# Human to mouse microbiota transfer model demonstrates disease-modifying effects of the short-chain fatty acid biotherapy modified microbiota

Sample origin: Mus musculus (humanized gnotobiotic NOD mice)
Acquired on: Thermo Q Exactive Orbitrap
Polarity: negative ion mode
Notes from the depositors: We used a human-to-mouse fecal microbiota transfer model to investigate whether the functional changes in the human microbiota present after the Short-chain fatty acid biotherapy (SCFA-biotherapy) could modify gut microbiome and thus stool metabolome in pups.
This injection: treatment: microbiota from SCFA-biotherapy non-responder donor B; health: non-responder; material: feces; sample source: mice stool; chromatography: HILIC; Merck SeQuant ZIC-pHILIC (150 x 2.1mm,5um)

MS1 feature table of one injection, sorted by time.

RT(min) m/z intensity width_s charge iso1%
12.30 195.0296 2.7e5 25 - -
12.30 246.0611 2.4e5 15 - -
12.30 437.1764 2.4e5 14 - -
12.32 239.1147 9.5e5 16 - -
12.32 386.2402 9.0e5 18 - -
12.32 204.0516 7.4e5 30 - -
12.32 145.0617 6.2e5 19 - -
12.32 383.0247 3.8e5 20 - -
12.32 87.0087 3.8e5 23 - -
12.32 188.0927 3.3e5 25 - -
12.32 471.0154 3.1e5 43 - -
12.32 223.0821 2.5e5 39 - -
12.33 209.0458 2.9e5 22 - -
12.33 356.0586 2.5e5 21 - -
12.35 289.1048 4.7e5 22 - -
12.35 259.0934 3.2e5 64 - -
12.35 228.9573 2.3e5 94 - -
12.36 511.0846 1.1e6 17 1 28
12.36 396.1289 3.4e5 44 - -
12.36 219.0315 3.1e5 10 - -
12.36 143.0461 2.6e5 16 - -
12.36 268.0451 2.6e5 19 - -
12.38 122.0854 1.6e6 15 - -
12.38 328.1154 4.6e5 23 - -
12.38 387.1409 4.5e5 16 - -
12.38 255.0389 3.9e5 15 - -
12.38 355.1619 3.1e5 17 - -
12.38 210.0774 3.0e5 20 - -
12.39 160.0613 1.4e6 25 - -
12.39 180.0594 6.1e5 37 - -
12.39 272.1247 4.9e5 11 - -
12.39 156.0644 3.6e5 15 - -
12.39 233.0776 3.6e5 14 - -
12.39 152.9862 2.9e5 14 - -
12.39 458.1530 2.8e5 19 - -
12.39 234.0616 2.6e5 22 - -
12.39 366.1387 2.6e5 44 - -
12.39 96.9881 2.5e5 69 - -
12.41 128.0349 1.3e6 66 - -
12.41 209.0123 4.7e5 21 - -
